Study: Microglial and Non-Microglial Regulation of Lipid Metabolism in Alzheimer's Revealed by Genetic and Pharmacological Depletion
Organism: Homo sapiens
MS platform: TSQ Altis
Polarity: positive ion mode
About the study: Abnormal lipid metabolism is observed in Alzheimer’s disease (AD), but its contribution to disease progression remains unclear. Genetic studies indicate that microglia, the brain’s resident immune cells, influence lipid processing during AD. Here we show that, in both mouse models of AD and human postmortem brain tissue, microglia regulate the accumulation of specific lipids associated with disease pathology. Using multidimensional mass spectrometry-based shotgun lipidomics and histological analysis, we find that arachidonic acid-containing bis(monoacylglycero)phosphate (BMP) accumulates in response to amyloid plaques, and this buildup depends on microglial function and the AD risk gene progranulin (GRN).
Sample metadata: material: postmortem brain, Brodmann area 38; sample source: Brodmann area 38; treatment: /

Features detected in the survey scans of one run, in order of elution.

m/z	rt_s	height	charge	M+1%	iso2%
747.7	404	2.8e5	-	-	-
746.0	404	2.5e5	-	-	-
874.0	404	2.4e5	-	-	-
667.2	404	2.4e5	-	-	-
734.0	404	2.3e5	-	-	-
926.1	404	2.3e5	-	-	-
702.2	404	2.2e5	-	-	-
731.0	405	2.8e5	-	-	-
907.2	405	2.7e5	-	-	-
634.8	405	2.6e5	-	-	-
920.3	405	2.2e5	-	-	-
961.6	405	2.2e5	-	-	-
721.1	406	2.9e5	-	-	-
609.9	406	2.6e5	-	-	-
716.8	406	2.5e5	-	-	-
639.8	406	2.4e5	-	-	-
828.3	406	2.3e5	-	-	-
608.9	406	2.2e5	-	-	-
859.1	406	2.2e5	-	-	-
945.0	406	2.2e5	-	-	-
881.4	406	2.2e5	-	-	-
922.9	406	2.5e5	-	-	-
729.3	407	3.1e5	-	-	-
648.8	407	2.8e5	-	-	-
916.3	407	2.8e5	-	-	-
726.2	407	2.4e5	-	-	-
666.1	407	2.4e5	-	-	-
655.8	407	2.3e5	-	-	-
854.8	408	3.4e5	-	-	-
825.9	408	2.4e5	-	-	-
663.2	408	2.2e5	-	-	-
911.9	409	2.6e5	-	-	-
616.8	410	3.1e5	-	-	-
844.3	410	2.7e5	-	-	-
698.7	410	2.2e5	-	-	-
662.2	410	2.2e5	-	-	-
612.3	410	3.1e5	-	-	-
743.8	410	2.8e5	-	-	-
831.4	410	2.5e5	-	-	-
672.9	410	2.3e5	-	-	-
967.1	410	2.2e5	-	-	-
670.5	411	9.4e5	-	-	-
724.3	411	5.2e5	-	-	-
674.0	411	3.9e5	-	-	-
722.0	411	3.1e5	-	-	-
840.2	411	2.6e5	-	-	-
965.8	412	3.7e5	-	-	-
664.7	412	3.2e5	-	-	-
633.7	412	2.5e5	-	-	-
896.4	412	2.5e5	-	-	-
951.4	412	2.2e5	-	-	-
631.1	413	3.2e5	-	-	-
880.8	413	2.6e5	-	-	-
935.1	413	2.5e5	1	71	-
750.0	414	2.5e5	-	-	-
747.4	415	4.1e5	-	-	-
623.1	415	3.9e5	-	-	-
684.8	415	2.4e5	-	-	-
804.5	416	3.7e5	-	-	-
827.1	417	2.2e5	-	-	-
